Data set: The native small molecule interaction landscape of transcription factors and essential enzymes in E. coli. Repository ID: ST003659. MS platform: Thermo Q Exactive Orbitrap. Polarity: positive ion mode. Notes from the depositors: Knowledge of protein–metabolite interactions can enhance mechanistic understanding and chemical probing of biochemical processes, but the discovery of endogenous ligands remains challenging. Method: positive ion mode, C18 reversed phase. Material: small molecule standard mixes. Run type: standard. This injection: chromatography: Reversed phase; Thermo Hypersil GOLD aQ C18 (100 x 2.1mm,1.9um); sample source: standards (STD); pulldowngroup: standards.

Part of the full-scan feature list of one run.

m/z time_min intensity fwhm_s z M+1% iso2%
315.148 4.45 2.8e5 4 1 15 -
404.156 4.45 2.6e5 18 1 26 34
372.160 4.45 2.6e5 4 - - -
412.192 4.47 2.7e5 4 1 30 -
354.285 4.50 7.3e5 5 1 17 -
223.064 4.50 2.8e5 8 - - -
274.274 4.52 7.6e6 7 1 17 1
395.364 4.52 4.8e6 5 1 26 3
318.300 4.52 2.9e5 12 1 19 -
362.327 4.52 2.9e5 6 1 21 -
290.269 4.56 1.4e6 8 1 18 9
489.333 4.56 4.4e5 5 1 31 -
277.180 4.56 3.4e5 6 1 16 -
235.169 4.57 2.3e6 6 1 17 -
230.248 4.59 1.4e7 7 1 15 1
212.237 4.59 2.5e5 7 1 12 -
258.279 4.63 6.5e5 7 1 22 -
899.635 4.63 5.9e5 4 1 71 21
953.554 4.63 5.2e5 4 1 60 -
249.185 4.64 9.6e5 6 1 17 -
288.289 4.68 3.6e5 8 1 19 -
414.300 4.73 5.3e7 5 1 28 4
432.311 4.73 1.9e7 5 1 29 5
450.321 4.73 9.8e6 4 1 30 5
472.303 4.73 8.5e6 5 1 28 4
504.240 4.73 7.7e6 5 1 30 13
339.268 4.73 1.4e6 5 1 25 -
899.635 4.73 5.6e5 4 1 59 -
488.268 4.73 5.3e5 6 1 29 -
502.245 4.73 5.3e5 5 1 49 -
953.554 4.73 5.1e5 4 1 70 30
545.243 4.73 5.0e5 5 1 36 -
921.616 4.73 4.5e5 4 1 61 -
508.235 4.73 2.9e5 5 1 29 -
540.217 4.73 2.6e5 5 1 24 38
277.216 4.82 4.9e5 6 1 21 -
301.141 4.85 3.6e6 6 1 19 2
279.159 4.85 2.2e6 8 1 18 -
205.086 4.85 1.4e6 6 1 13 -
379.084 4.85 6.8e5 6 1 20 13
